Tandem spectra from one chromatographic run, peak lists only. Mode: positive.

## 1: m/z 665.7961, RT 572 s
    (130.1012 65)
    (137.1058 47)
    (159.1180 52)
    (166.1276 42)
    (175.1365 97)
    (177.0893 50)
    (186.1244 71)
    (224.1629 52)
    (233.1669 45)
    (235.1396 58)
    (239.0801 45)
    (255.2702 79)
    (267.1735 42)
    (284.8137 42)
    (301.1982 71)
    (351.2211 61)
    (379.1999 44)
    (445.3015 69)
    (447.2899 71)
    (631.6826 55)
    (662.4499 100)
    (662.7801 53)

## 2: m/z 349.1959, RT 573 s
    (115.0539 27)
    (135.0572 21)
    (147.0048 22)
    (173.1288 19)
    (179.0914 19)
    (190.9023 24)
    (235.0530 21)
    (307.0071 20)
    (337.9028 29)
    (347.1193 21)
    (347.1762 100)
    (347.2217 26)
    (347.3540 32)

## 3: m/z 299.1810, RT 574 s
    (85.9992 6)
    (133.0858 8)
    (157.1036 12)
    (159.0724 11)
    (167.1441 12)
    (213.0547 6)
    (251.9695 5)
    (268.2585 6)
    (269.0440 7)
    (279.2473 6)
    (281.1855 7)
    (282.2740 5)
    (297.1652 13)
    (299.1812 100)

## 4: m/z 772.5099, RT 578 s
    (213.1101 12)
    (239.9122 13)
    (249.1037 11)
    (254.1767 16)
    (291.1488 13)
    (467.3115 17)
    (485.2516 12)
    (485.2822 12)
    (583.3791 13)
    (604.2864 15)
    (657.4016 17)
    (686.8036 14)
    (734.6651 12)
    (745.5547 15)
    (753.5079 13)
    (768.3173 18)
    (768.4634 20)
    (768.5396 21)
    (768.5991 13)
    (768.8782 13)
    (769.0296 15)
    (769.4797 17)
    (769.5640 15)
    (769.6790 12)
    (770.0113 17)
    (770.5394 14)
    (770.5768 17)
    (772.5128 100)

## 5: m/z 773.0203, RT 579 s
    (162.9756 13)
    (185.1191 17)
    (215.1481 13)
    (233.1755 14)
    (235.1675 16)
    (254.1706 16)
    (293.6948 13)
    (300.1660 13)
    (307.2595 17)
    (309.2781 17)
    (420.2530 14)
    (445.7426 13)
    (474.6584 18)
    (574.2963 16)
    (590.0469 17)
    (630.7198 13)
    (673.4415 14)
    (686.1309 13)
    (686.4819 17)
    (716.4404 14)
    (724.5135 15)
    (742.5005 18)
    (751.5253 17)
    (769.5406 13)
    (770.1951 14)
    (770.5492 13)
    (771.5056 20)
    (773.0175 100)

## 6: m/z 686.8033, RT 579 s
    (137.1073 13)
    (175.1367 10)
    (180.1107 11)
    (195.1481 9)
    (222.1437 9)
    (233.1668 11)
    (253.1033 10)
    (258.9293 13)
    (286.1844 10)
    (292.1793 12)
    (335.2277 8)
    (349.2052 8)
    (403.2520 19)
    (519.2197 8)
    (561.3499 9)
    (563.3752 12)
    (611.9042 8)
    (630.3730 8)
    (632.3851 11)
    (647.0542 9)
    (667.7926 17)
    (670.4447 8)
    (682.8022 8)
    (683.9681 11)
    (684.4636 16)
    (684.7613 13)
    (684.9738 14)
    (686.7986 100)

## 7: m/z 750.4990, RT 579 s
    (87.0406 10)
    (99.0818 11)
    (137.1068 11)
    (157.1190 12)
    (199.1484 11)
    (206.1651 10)
    (214.1437 11)
    (301.1983 11)
    (302.2167 14)
    (309.2719 15)
    (311.2855 13)
    (322.2214 14)
    (369.2374 13)
    (493.6761 15)
    (496.3309 11)
    (496.8576 13)
    (536.3216 11)
    (546.3713 11)
    (555.3544 10)
    (661.9438 14)
    (663.8637 11)
    (738.7619 10)
    (747.5770 12)
    (748.0244 29)
    (748.4927 18)
    (748.6130 11)
    (748.8685 14)
    (750.5024 100)

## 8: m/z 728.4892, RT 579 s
    (137.1048 11)
    (173.0762 13)
    (181.0187 10)
    (245.0716 9)
    (262.2179 10)
    (322.9980 9)
    (349.1992 13)
    (393.2224 9)
    (423.0456 10)
    (470.2904 9)
    (519.4141 10)
    (536.3370 9)
    (569.3738 10)
    (570.3674 9)
    (574.3417 9)
    (582.4112 12)
    (685.4351 16)
    (686.4250 11)
    (717.4875 9)
    (724.4979 23)
    (724.7659 18)
    (724.9949 16)
    (725.4075 10)
    (725.4924 25)
    (725.5917 18)
    (726.0134 10)
    (726.4889 14)
    (728.4863 100)

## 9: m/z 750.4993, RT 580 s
    (89.0532 8)
    (117.0902 8)
    (239.0947 9)
    (273.1270 8)
    (277.1234 8)
    (283.1525 12)
    (286.8582 7)
    (305.1563 7)
    (370.9374 8)
    (371.2599 8)
    (387.7606 11)
    (415.7696 7)
    (548.0048 10)
    (632.4575 9)
    (648.1869 7)
    (650.5257 9)
    (651.3901 8)
    (654.0172 12)
    (686.4778 8)
    (710.1546 11)
    (724.2401 9)
    (731.8272 8)
    (743.4975 8)
    (747.1594 7)
    (747.6228 8)
    (747.9316 7)
    (748.0095 11)
    (750.4937 100)

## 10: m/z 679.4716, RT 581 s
    (186.1203 24)
    (228.7991 8)
    (228.8164 12)
    (247.1568 14)
    (252.2271 8)
    (273.1918 9)
    (286.8613 8)
    (288.1789 8)
    (291.1529 11)
    (307.2018 8)
    (330.2274 8)
    (437.2814 9)
    (440.2288 8)
    (467.2946 10)
    (473.2449 11)
    (487.3280 9)
    (553.3636 9)
    (576.6395 10)
    (639.4138 14)
    (657.0377 8)
    (676.1078 14)
    (676.3748 12)
    (676.4167 10)
    (676.7818 98)
    (677.1204 100)
    (677.3776 8)
    (677.4587 96)
    (677.7869 23)

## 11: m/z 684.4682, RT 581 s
    (87.0460 45)
    (117.0943 40)
    (198.0837 42)
    (243.1564 43)
    (267.1714 55)
    (291.1551 38)
    (301.2027 40)
    (359.2197 38)
    (378.7498 40)
    (431.2699 57)
    (461.8952 49)
    (547.3871 42)
    (555.2946 46)
    (560.8641 38)
    (561.3542 38)
    (575.7217 48)
    (593.0352 37)
    (611.3559 40)
    (613.8215 46)
    (644.9189 52)
    (650.1321 38)
    (673.4703 43)
    (680.7149 100)
    (680.9662 54)
    (681.2115 78)
    (681.4913 100)
    (682.1718 45)
    (682.2491 37)

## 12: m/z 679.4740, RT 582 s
    (99.0820 17)
    (108.0899 9)
    (109.1044 10)
    (117.0881 14)
    (177.0894 9)
    (185.1146 14)
    (193.0983 9)
    (197.1104 11)
    (206.1402 9)
    (233.1734 14)
    (234.1515 9)
    (247.1546 10)
    (247.8308 15)
    (317.8838 10)
    (322.9648 10)
    (380.2407 17)
    (389.2499 10)
    (505.3358 12)
    (516.3475 11)
    (554.5673 9)
    (582.3928 18)
    (595.0375 10)
    (676.3712 10)
    (676.7831 100)
    (677.1206 78)
    (677.4531 77)
    (677.5633 17)
    (677.7867 41)

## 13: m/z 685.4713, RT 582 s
    (101.1012 67)
    (107.9648 53)
    (167.0887 59)
    (169.0430 57)
    (175.1379 78)
    (179.1174 61)
    (198.1208 53)
    (213.0485 51)
    (262.1998 51)
    (271.2130 82)
    (271.8187 63)
    (291.2215 55)
    (321.2065 59)
    (331.2271 73)
    (391.9257 92)
    (456.3323 69)
    (503.1825 57)
    (646.6690 55)
    (668.9424 49)
    (683.3400 100)
    (683.5353 88)

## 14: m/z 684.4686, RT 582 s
    (81.0297 28)
    (81.0756 18)
    (117.0937 27)
    (178.1037 22)
    (186.1245 21)
    (190.8957 19)
    (248.1624 21)
    (288.1196 18)
    (371.7554 18)
    (395.2656 27)
    (423.7575 23)
    (429.0524 19)
    (447.2482 23)
    (483.9756 20)
    (525.8439 22)
    (580.3254 20)
    (643.5837 41)
    (648.3994 33)
    (680.7062 20)
    (680.9438 21)
    (681.3404 26)
    (681.3898 20)
    (681.4655 39)
    (681.5228 23)
    (681.7042 36)
    (681.9666 27)
    (682.5324 20)
    (684.4642 100)

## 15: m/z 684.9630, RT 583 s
    (156.0984 40)
    (229.1000 29)
    (234.8428 48)
    (263.1501 34)
    (302.2157 36)
    (306.2069 38)
    (335.1866 41)
    (400.2715 28)
    (411.9250 29)
    (447.2945 40)
    (467.3236 45)
    (467.5521 29)
    (497.3374 31)
    (505.3402 44)
    (520.0240 31)
    (554.3799 31)
    (556.3860 32)
    (561.3713 33)
    (603.4135 32)
    (604.4212 33)
    (642.0995 33)
    (644.9402 32)
    (681.4658 85)
    (681.9602 41)
    (682.7537 34)
    (684.9677 100)

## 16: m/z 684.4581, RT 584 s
    (132.9868 23)
    (175.1375 18)
    (190.9044 24)
    (193.9698 18)
    (207.0181 18)
    (233.1773 21)
    (245.8871 17)
    (267.8383 20)
    (344.8937 18)
    (380.2377 19)
    (525.3995 23)
    (545.4153 17)
    (574.3804 25)
    (602.7715 17)
    (602.9590 23)
    (611.4269 26)
    (630.2466 26)
    (631.3687 17)
    (678.4478 19)
    (680.9998 21)
    (681.2075 43)
    (681.4662 27)
    (681.5049 54)
    (681.9580 18)
    (682.1610 19)
    (682.4492 29)
    (682.9515 18)
    (684.4576 100)

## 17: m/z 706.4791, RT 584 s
    (115.0690 11)
    (189.0101 10)
    (211.0781 9)
    (238.9084 10)
    (261.9743 9)
    (267.3009 9)
    (276.0464 11)
    (284.1111 10)
    (307.2557 10)
    (308.2674 12)
    (309.2719 15)
    (332.9056 9)
    (343.2230 9)
    (378.2457 9)
    (387.2140 9)
    (414.9264 11)
    (427.2951 10)
    (431.0873 9)
    (479.3297 12)
    (535.4326 12)
    (602.8835 13)
    (670.6141 10)
    (703.2318 10)
    (703.5098 14)
    (704.4539 15)
    (704.4883 17)
    (704.6671 15)
    (706.4731 100)

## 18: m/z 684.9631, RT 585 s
    (108.0823 24)
    (117.0901 23)
    (214.1377 15)
    (217.1163 17)
    (235.1662 16)
    (244.1577 29)
    (267.1870 19)
    (291.8604 25)
    (310.2789 21)
    (351.7252 15)
    (374.6765 18)
    (403.2389 20)
    (427.2078 15)
    (447.2953 14)
    (465.3079 18)
    (496.3249 18)
    (583.4119 16)
    (612.4066 18)
    (632.5648 15)
    (670.9645 19)
    (681.2148 43)
    (681.7141 16)
    (681.7723 26)
    (681.8237 15)
    (681.9587 21)
    (682.9847 19)
    (683.3685 14)
    (684.9635 100)

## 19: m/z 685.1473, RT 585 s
    (108.0875 55)
    (173.0802 53)
    (179.0744 57)
    (247.8282 62)
    (248.1790 70)
    (262.1864 55)
    (273.1866 87)
    (302.7069 94)
    (353.2769 57)
    (389.2474 60)
    (393.2386 72)
    (446.2759 53)
    (484.3212 60)
    (519.3337 60)
    (525.3430 57)
    (560.7158 60)
    (563.3843 79)
    (671.1141 62)
    (681.5792 100)
    (681.7244 64)
    (682.1218 96)
    (682.6912 57)
    (682.9956 53)
    (683.4249 64)

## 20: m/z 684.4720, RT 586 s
    (81.0322 60)
    (140.0803 67)
    (166.1275 46)
    (179.0005 47)
    (215.1658 54)
    (217.0880 54)
    (233.1658 75)
    (247.0981 47)
    (302.7090 56)
    (313.1552 51)
    (409.2592 47)
    (437.7773 56)
    (452.2857 51)
    (526.3508 51)
    (584.4400 60)
    (587.4704 51)
    (613.4246 58)
    (643.2942 47)
    (670.7654 56)
    (679.4658 53)
    (680.4673 68)
    (680.7164 72)
    (680.9608 89)
    (681.1335 49)
    (681.1935 100)
    (681.5040 74)
    (682.1351 49)
    (682.4827 63)

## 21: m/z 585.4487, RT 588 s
    (80.9488 4)
    (101.0699 3)
    (123.0396 3)
    (163.1534 4)
    (166.1326 3)
    (173.0797 4)
    (179.0701 3)
    (190.8996 3)
    (193.9757 3)
    (249.1465 3)
    (267.1532 3)
    (270.0005 3)
    (319.1903 3)
    (355.2156 6)
    (387.0992 3)
    (419.9136 3)
    (422.2990 3)
    (495.9196 3)
    (509.3375 4)
    (520.2929 3)
    (526.3079 3)
    (562.4174 3)
    (565.4797 3)
    (582.2875 3)
    (583.0006 3)
    (583.2731 3)
    (583.3267 4)
    (585.4460 100)

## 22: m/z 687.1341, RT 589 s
    (101.1005 3)
    (125.0880 4)
    (206.1403 3)
    (215.1445 4)
    (227.1411 3)
    (267.8423 6)
    (273.1919 3)
    (292.9398 5)
    (315.8706 4)
    (329.7044 4)
    (336.9939 3)
    (337.2383 3)
    (340.1469 4)
    (342.2205 3)
    (351.1806 4)
    (389.2370 4)
    (443.7768 3)
    (505.3191 3)
    (532.0151 3)
    (662.4221 3)
    (683.5513 3)
    (684.0527 6)
    (684.4554 16)
    (684.6985 3)
    (684.7690 10)
    (684.9661 23)
    (685.4598 22)
    (687.1368 100)

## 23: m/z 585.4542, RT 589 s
    (111.0419 6)
    (190.8869 9)
    (191.0826 8)
    (195.0885 5)
    (208.9044 6)
    (210.1242 4)
    (215.1810 5)
    (245.1349 4)
    (250.8321 4)
    (261.1353 4)
    (284.7869 6)
    (302.0577 4)
    (302.9933 4)
    (327.9793 7)
    (334.1430 7)
    (368.2167 5)
    (388.1569 7)
    (421.3257 6)
    (425.3727 5)
    (469.1151 5)
    (515.8046 5)
    (529.3895 5)
    (580.2400 8)
    (582.2826 5)
    (582.4790 4)
    (583.2644 5)
    (583.4020 5)
    (585.4470 100)

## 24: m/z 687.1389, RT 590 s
    (100.0846 3)
    (117.0869 3)
    (157.1224 3)
    (185.1183 3)
    (186.1287 3)
    (193.1149 3)
    (206.1406 3)
    (215.1452 3)
    (247.8336 4)
    (251.1257 4)
    (279.1527 3)
    (309.2814 4)
    (322.2121 3)
    (363.2523 3)
    (375.1367 3)
    (383.8250 4)
    (409.2652 4)
    (423.2627 5)
    (515.2576 4)
    (559.8217 3)
    (683.4860 4)
    (684.4727 15)
    (684.7154 12)
    (684.9608 16)
    (685.1168 3)
    (685.4354 9)
    (685.5033 4)
    (687.1348 100)

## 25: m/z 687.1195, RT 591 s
    (83.0870 15)
    (123.0352 19)
    (151.1149 18)
    (175.1353 16)
    (215.1201 17)
    (267.1709 18)
    (273.1839 16)
    (287.1843 15)
    (313.2078 21)
    (331.2071 15)
    (353.0220 15)
    (361.2307 16)
    (409.2538 19)
    (429.2750 18)
    (477.2810 15)
    (505.3415 18)
    (532.3363 18)
    (662.5331 22)
    (683.3438 17)
    (683.4844 16)
    (683.9742 15)
    (684.4590 94)
    (684.7231 18)
    (684.9734 63)
    (685.1439 34)
    (685.2206 34)
    (685.4624 100)
    (685.5883 23)

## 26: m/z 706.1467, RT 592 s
    (99.0750 7)
    (132.9854 4)
    (203.0437 5)
    (249.0619 4)
    (275.0784 5)
    (287.0312 4)
    (292.3047 6)
    (332.2156 5)
    (360.9973 8)
    (363.9064 6)
    (367.1717 5)
    (371.1674 4)
    (381.2368 6)
    (399.3244 4)
    (413.7596 9)
    (474.1634 4)
    (478.1914 5)
    (584.3922 4)
    (603.4030 6)
    (661.4117 6)
    (665.1188 5)
    (686.4678 5)
    (686.7916 7)
    (703.4755 6)
    (704.1492 5)
    (704.4534 5)
    (704.5027 6)
    (706.1488 100)

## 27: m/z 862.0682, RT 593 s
    (99.0827 12)
    (117.1024 12)
    (190.9040 11)
    (223.1358 12)
    (227.2028 13)
    (273.1694 11)
    (291.2197 10)
    (309.2795 23)
    (362.9720 10)
    (364.0143 10)
    (381.1970 10)
    (390.1042 10)
    (409.2681 18)
    (431.2141 13)
    (473.9904 12)
    (475.2615 11)
    (620.0057 12)
    (669.4640 10)
    (774.5195 11)
    (776.4951 11)
    (792.9222 13)
    (822.3109 11)
    (858.0777 14)
    (858.5620 17)
    (859.5864 21)
    (860.0847 15)
    (860.4064 11)
    (862.0734 100)

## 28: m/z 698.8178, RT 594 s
    (117.0901 12)
    (139.0655 14)
    (162.9098 8)
    (208.9134 7)
    (229.1274 9)
    (244.1773 10)
    (273.1758 7)
    (338.9834 10)
    (359.2434 8)
    (380.2555 9)
    (400.2643 10)
    (402.2667 8)
    (474.9868 8)
    (514.4392 7)
    (516.8442 7)
    (518.3411 9)
    (546.9173 11)
    (577.2979 7)
    (624.4249 14)
    (666.5474 9)
    (693.6522 8)
    (695.4725 27)
    (695.9652 10)
    (696.0543 12)
    (696.1425 74)
    (696.4684 100)
    (696.8062 54)
    (697.1332 18)

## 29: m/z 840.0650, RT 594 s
    (99.0792 10)
    (165.9259 11)
    (173.0811 26)
    (186.1178 14)
    (257.9971 11)
    (305.1589 17)
    (309.2502 11)
    (309.3133 11)
    (310.2841 18)
    (351.2310 12)
    (613.4497 15)
    (617.3534 12)
    (683.4084 16)
    (754.0182 17)
    (754.5266 11)
    (761.0127 14)
    (805.5327 16)
    (829.0886 12)
    (830.6202 11)
    (836.0141 17)
    (836.0989 13)
    (836.9046 38)
    (837.0566 16)
    (837.2371 42)
    (837.5673 36)
    (837.9031 22)
    (837.9540 15)
    (840.0574 100)

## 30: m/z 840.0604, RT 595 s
    (80.9473 7)
    (99.0819 7)
    (117.0888 8)
    (185.1166 6)
    (233.1696 8)
    (265.1542 6)
    (266.1928 6)
    (299.0538 6)
    (309.2847 21)
    (310.2860 7)
    (389.2587 8)
    (462.9553 6)
    (685.1518 7)
    (685.9112 7)
    (706.1475 8)
    (755.5607 6)
    (789.8909 8)
    (805.0468 13)
    (805.5446 9)
    (824.3552 7)
    (836.6289 6)
    (836.9128 40)
    (837.0707 12)
    (837.2441 20)
    (837.5609 13)
    (837.9019 10)
    (838.5481 9)
    (840.0596 100)

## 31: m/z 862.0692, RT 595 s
    (117.0813 10)
    (190.9048 9)
    (239.2413 12)
    (264.1836 16)
    (309.2794 17)
    (399.7487 15)
    (473.2517 12)
    (510.1373 9)
    (578.3730 12)
    (695.0561 12)
    (729.8247 9)
    (780.5154 15)
    (781.5193 9)
    (782.5152 12)
    (782.5932 9)
    (783.0231 18)
    (784.7393 13)
    (820.8658 9)
    (824.9980 12)
    (832.5660 11)
    (833.2818 14)
    (833.6060 10)
    (857.5912 17)
    (858.5721 14)
    (858.7795 12)
    (859.2640 11)
    (859.6094 14)
    (862.0718 100)

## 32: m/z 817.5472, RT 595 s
    (116.0770 9)
    (175.0066 8)
    (177.1156 8)
    (186.1279 9)
    (248.1658 9)
    (273.1866 9)
    (309.2733 15)
    (310.2734 12)
    (325.2175 9)
    (335.1494 8)
    (363.9111 19)
    (438.2900 16)
    (438.7894 10)
    (487.3255 9)
    (651.0526 8)
    (708.0366 9)
    (785.5314 9)
    (799.9755 13)
    (804.4811 9)
    (814.5125 12)
    (814.5579 27)
    (815.0753 14)
    (815.3858 9)
    (815.5458 14)
    (815.7682 10)
    (815.8671 10)
    (815.9786 12)
    (817.5467 100)

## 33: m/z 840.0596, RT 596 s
    (101.0951 7)
    (158.1209 9)
    (215.1532 11)
    (309.2731 16)
    (331.2298 11)
    (559.5281 8)
    (648.4486 8)
    (703.4590 7)
    (724.8217 8)
    (725.9836 9)
    (753.6061 10)
    (757.4954 9)
    (758.4714 9)
    (760.5245 24)
    (761.0042 8)
    (832.0455 9)
    (836.0753 16)
    (836.9078 24)
    (836.9597 11)
    (837.0803 24)
    (837.2383 40)
    (837.4581 9)
    (837.5775 29)
    (837.8979 16)
    (838.0152 8)
    (838.0765 18)
    (838.2779 9)
    (840.0626 100)

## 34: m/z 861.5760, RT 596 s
    (117.0928 7)
    (199.0016 8)
    (233.1717 20)
    (240.9894 8)
    (283.2637 11)
    (284.2477 9)
    (293.1352 9)
    (303.2399 9)
    (309.2798 23)
    (310.2832 8)
    (329.8762 9)
    (527.7543 9)
    (574.3726 10)
    (663.5161 7)
    (751.7061 9)
    (753.7581 8)
    (773.5129 13)
    (777.5053 8)
    (782.2805 7)
    (782.9979 7)
    (803.2247 9)
    (813.5031 7)
    (827.5637 8)
    (837.4327 8)
    (857.2484 12)
    (857.5942 9)
    (858.5779 16)
    (861.5695 100)

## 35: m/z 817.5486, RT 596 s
    (101.0577 12)
    (147.0081 14)
    (157.1362 11)
    (268.8593 13)
    (306.2037 14)
    (309.2793 28)
    (336.8057 11)
    (342.2230 11)
    (347.0918 15)
    (356.0891 15)
    (363.9041 16)
    (388.2542 12)
    (473.9905 15)
    (525.8530 11)
    (679.4523 14)
    (716.9837 16)
    (736.9755 12)
    (745.4944 13)
    (757.5104 14)
    (765.4459 13)
    (769.8883 12)
    (793.0535 12)
    (813.4940 12)
    (814.0726 14)
    (814.4185 20)
    (815.5263 28)
    (815.5642 29)
    (817.5400 100)

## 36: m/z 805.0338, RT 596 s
    (137.1075 9)
    (225.1105 16)
    (251.1234 10)
    (259.2087 13)
    (305.1580 10)
    (309.2691 15)
    (311.3058 11)
    (315.1240 13)
    (323.1505 11)
    (325.1227 10)
    (348.2468 10)
    (351.2439 10)
    (376.0141 9)
    (467.2701 16)
    (501.8253 10)
    (692.0402 10)
    (706.5443 9)
    (725.9973 13)
    (753.7569 13)
    (757.5107 11)
    (800.4968 11)
    (801.2012 16)
    (802.4919 28)
    (802.5443 9)
    (802.8439 11)
    (803.0307 28)
    (803.4261 16)
    (805.0443 100)

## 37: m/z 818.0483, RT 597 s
    (99.0800 7)
    (119.0296 5)
    (158.1275 5)
    (159.1283 6)
    (202.1061 6)
    (214.1424 5)
    (283.2609 8)
    (284.2661 5)
    (305.8756 6)
    (309.2785 23)
    (325.2317 8)
    (363.9109 5)
    (389.2869 8)
    (582.3853 12)
    (583.3866 7)
    (592.3356 6)
    (677.3609 7)
    (706.1487 5)
    (712.6387 6)
    (738.4991 8)
    (783.0261 6)
    (785.5125 5)
    (801.2919 5)
    (814.5693 9)
    (815.0703 6)
    (815.5639 15)
    (816.4965 7)
    (818.0515 100)

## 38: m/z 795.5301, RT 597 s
    (115.0742 10)
    (130.0896 11)
    (211.1024 11)
    (223.0967 13)
    (247.8325 9)
    (288.1344 11)
    (309.2906 10)
    (317.2112 9)
    (327.2211 10)
    (492.9833 12)
    (525.8617 9)
    (542.0240 12)
    (590.7491 13)
    (663.4228 9)
    (670.4230 11)
    (670.9633 11)
    (673.4224 10)
    (689.7350 12)
    (715.0035 11)
    (715.9917 10)
    (752.9374 11)
    (754.0225 12)
    (765.9504 10)
    (784.9253 10)
    (791.5306 9)
    (792.0499 10)
    (793.5310 21)
    (795.5330 100)

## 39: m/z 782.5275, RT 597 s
    (115.0732 7)
    (124.0866 7)
    (291.2196 6)
    (309.2909 8)
    (313.2100 6)
    (327.2661 6)
    (331.2732 7)
    (365.2171 6)
    (373.1571 7)
    (400.2652 7)
    (436.2573 6)
    (551.0128 8)
    (570.3810 7)
    (589.7916 7)
    (717.8656 6)
    (724.7598 8)
    (729.4791 7)
    (729.5253 8)
    (750.1700 7)
    (758.5023 6)
    (778.5404 7)
    (778.6006 7)
    (779.0764 7)
    (779.5596 7)
    (780.1733 9)
    (780.4952 7)
    (780.8051 10)
    (782.5278 100)

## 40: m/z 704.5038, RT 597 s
    (168.9966 46)
    (173.0805 74)
    (175.1357 46)
    (191.8962 71)
    (215.1423 38)
    (234.1775 86)
    (240.8992 39)
    (251.1268 42)
    (269.2438 41)
    (273.6945 51)
    (313.1943 43)
    (372.9740 58)
    (426.2336 41)
    (437.7799 77)
    (447.2908 59)
    (507.3329 41)
    (563.3758 72)
    (613.9011 43)
    (617.1443 64)
    (627.4407 38)
    (664.3544 52)
    (670.4211 41)
    (676.1956 64)
    (691.9905 46)
    (700.9809 74)
    (702.4761 99)
    (702.9844 42)
    (704.4940 100)

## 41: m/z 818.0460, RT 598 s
    (186.1233 6)
    (191.0255 7)
    (233.1686 6)
    (237.8560 6)
    (244.1579 6)
    (286.8605 7)
    (297.2571 6)
    (309.2791 13)
    (310.2849 5)
    (363.9014 7)
    (496.8339 6)
    (569.8996 6)
    (728.5206 6)
    (736.4711 7)
    (738.5123 15)
    (774.0330 9)
    (779.8176 7)
    (807.8406 9)
    (813.0063 6)
    (814.5666 11)
    (814.9042 10)
    (815.0298 6)
    (815.0751 10)
    (815.5769 10)
    (815.6508 7)
    (816.0614 11)
    (816.2316 7)
    (818.0451 100)

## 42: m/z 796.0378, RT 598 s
    (137.1196 6)
    (177.1161 6)
    (206.1199 7)
    (227.2346 8)
    (229.1430 6)
    (296.2031 6)
    (309.2649 12)
    (460.0210 8)
    (485.2842 6)
    (506.6862 6)
    (590.6935 11)
    (607.0345 8)
    (641.4114 7)
    (685.4780 7)
    (700.5132 6)
    (708.9590 8)
    (753.2744 6)
    (761.5269 7)
    (763.0532 7)
    (769.5605 8)
    (781.7770 7)
    (792.0406 13)
    (792.5217 15)
    (792.7814 6)
    (793.0760 16)
    (793.5654 19)
    (794.0569 6)
    (796.0356 100)

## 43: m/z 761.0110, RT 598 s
    (87.0437 7)
    (117.0934 8)
    (174.1383 8)
    (186.1255 7)
    (195.9398 8)
    (217.0418 6)
    (251.1179 6)
    (283.2624 24)
    (309.2801 9)
    (324.9514 7)
    (351.2196 7)
    (372.2406 8)
    (409.7834 8)
    (467.3063 8)
    (547.3717 7)
    (583.4014 10)
    (641.9250 10)
    (644.9744 9)
    (670.9469 8)
    (706.4772 8)
    (706.8351 9)
    (730.9753 8)
    (757.2604 7)
    (757.5874 7)
    (758.0106 19)
    (758.5239 13)
    (758.9778 7)
    (761.0135 100)

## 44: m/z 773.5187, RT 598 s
    (166.1291 9)
    (250.9848 14)
    (262.1905 13)
    (274.1470 10)
    (293.1893 11)
    (305.8702 8)
    (306.1929 11)
    (309.2793 14)
    (351.1718 11)
    (380.2395 8)
    (438.2682 10)
    (487.3208 9)
    (489.2564 9)
    (512.6792 13)
    (516.8442 9)
    (570.3618 10)
    (738.4932 12)
    (769.5267 36)
    (769.8503 9)
    (770.0451 14)
    (770.2781 13)
    (770.6077 13)
    (771.0447 15)
    (771.2672 9)
    (771.4942 10)
    (771.5593 10)
    (772.0184 9)
    (773.5179 100)

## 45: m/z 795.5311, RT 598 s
    (120.9855 5)
    (164.0477 4)
    (235.1589 5)
    (257.1241 4)
    (283.2641 9)
    (309.2764 10)
    (311.2950 5)
    (312.1899 4)
    (325.0254 4)
    (326.8782 5)
    (339.1924 5)
    (341.2309 5)
    (535.2621 4)
    (541.2952 4)
    (640.3807 4)
    (672.9669 4)
    (677.4374 5)
    (713.5140 4)
    (720.4324 7)
    (725.8199 4)
    (739.5160 4)
    (757.8102 4)
    (758.4576 4)
    (792.5394 7)
    (793.0486 11)
    (793.5126 6)
    (793.5597 14)
    (795.5267 100)

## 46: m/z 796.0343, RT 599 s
    (133.0871 4)
    (158.1238 5)
    (232.0842 6)
    (268.9473 4)
    (289.1175 4)
    (309.2878 4)
    (346.1279 4)
    (377.2465 3)
    (385.2648 3)
    (391.0052 4)
    (556.3895 3)
    (612.3909 4)
    (623.3929 4)
    (684.7245 5)
    (699.1600 4)
    (712.4926 3)
    (716.2983 3)
    (716.5087 4)
    (725.8170 5)
    (751.5044 5)
    (775.3472 4)
    (792.5273 6)
    (793.0387 5)
    (793.2969 3)
    (793.5186 4)
    (793.5741 10)
    (794.0516 6)
    (796.0361 100)

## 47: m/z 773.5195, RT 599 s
    (173.0771 4)
    (186.1226 5)
    (193.0815 4)
    (215.8276 7)
    (218.1846 4)
    (281.1420 4)
    (310.2810 4)
    (454.9642 5)
    (496.3241 4)
    (532.0288 5)
    (605.3755 4)
    (613.0657 5)
    (677.3996 4)
    (697.1215 5)
    (699.4938 5)
    (716.9838 6)
    (727.4657 6)
    (728.9854 5)
    (737.5024 5)
    (738.5124 5)
    (758.9009 7)
    (769.7237 4)
    (770.5159 7)
    (770.5904 9)
    (771.5228 7)
    (771.5986 7)
    (771.6401 4)
    (773.5207 100)

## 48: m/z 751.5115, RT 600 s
    (108.0810 8)
    (173.0866 6)
    (175.1342 6)
    (186.1234 9)
    (283.2608 10)
    (307.7060 10)
    (309.2913 13)
    (400.7612 6)
    (455.3087 6)
    (468.3056 6)
    (487.3326 7)
    (493.6651 6)
    (532.3496 6)
    (539.3273 8)
    (554.8760 7)
    (609.4163 6)
    (651.4395 7)
    (700.4755 14)
    (716.4977 7)
    (719.6409 6)
    (737.5072 7)
    (738.4010 6)
    (747.8585 7)
    (748.5266 10)
    (749.1849 6)
    (749.5077 36)
    (749.8338 10)
    (751.5065 100)

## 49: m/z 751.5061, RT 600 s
    (237.1135 6)
    (250.0267 6)
    (252.9277 6)
    (258.9170 7)
    (283.2644 11)
    (309.2820 7)
    (331.2223 7)
    (417.2240 6)
    (429.2427 6)
    (438.7833 6)
    (474.3166 5)
    (534.1878 8)
    (620.3850 6)
    (641.9611 7)
    (674.0363 7)
    (682.5845 6)
    (700.3295 6)
    (706.4764 9)
    (739.5018 6)
    (748.0505 7)
    (748.1719 11)
    (748.5109 7)
    (749.0370 9)
    (749.1332 6)
    (749.4465 6)
    (749.5041 8)
    (749.8491 9)
    (751.5084 100)

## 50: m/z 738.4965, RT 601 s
    (193.0707 6)
    (199.0949 6)
    (243.1563 6)
    (261.1398 6)
    (286.1234 6)
    (291.2708 7)
    (294.8936 6)
    (305.8750 6)
    (309.2793 6)
    (310.2817 13)
    (377.9179 8)
    (473.7905 6)
    (479.3457 7)
    (505.3546 9)
    (509.3830 6)
    (526.0132 11)
    (538.3473 7)
    (609.7393 9)
    (612.4228 7)
    (628.4301 6)
    (641.4713 6)
    (696.4833 6)
    (698.9692 6)
    (734.3932 6)
    (736.0503 10)
    (736.4989 9)
    (736.9804 13)
    (738.4980 100)

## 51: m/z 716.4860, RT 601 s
    (95.0859 13)
    (117.0904 15)
    (135.1058 10)
    (157.1074 14)
    (173.1159 15)
    (185.1369 12)
    (233.1761 29)
    (283.2633 12)
    (310.2919 12)
    (405.2325 11)
    (432.1853 12)
    (439.2082 9)
    (441.0247 11)
    (447.2987 11)
    (466.2917 14)
    (496.3353 12)
    (525.8391 11)
    (552.9135 11)
    (640.0024 10)
    (668.2851 10)
    (679.4581 11)
    (681.9653 11)
    (685.9721 10)
    (714.1616 12)
    (714.4526 11)
    (714.4857 16)
    (714.8214 13)
    (716.4867 100)
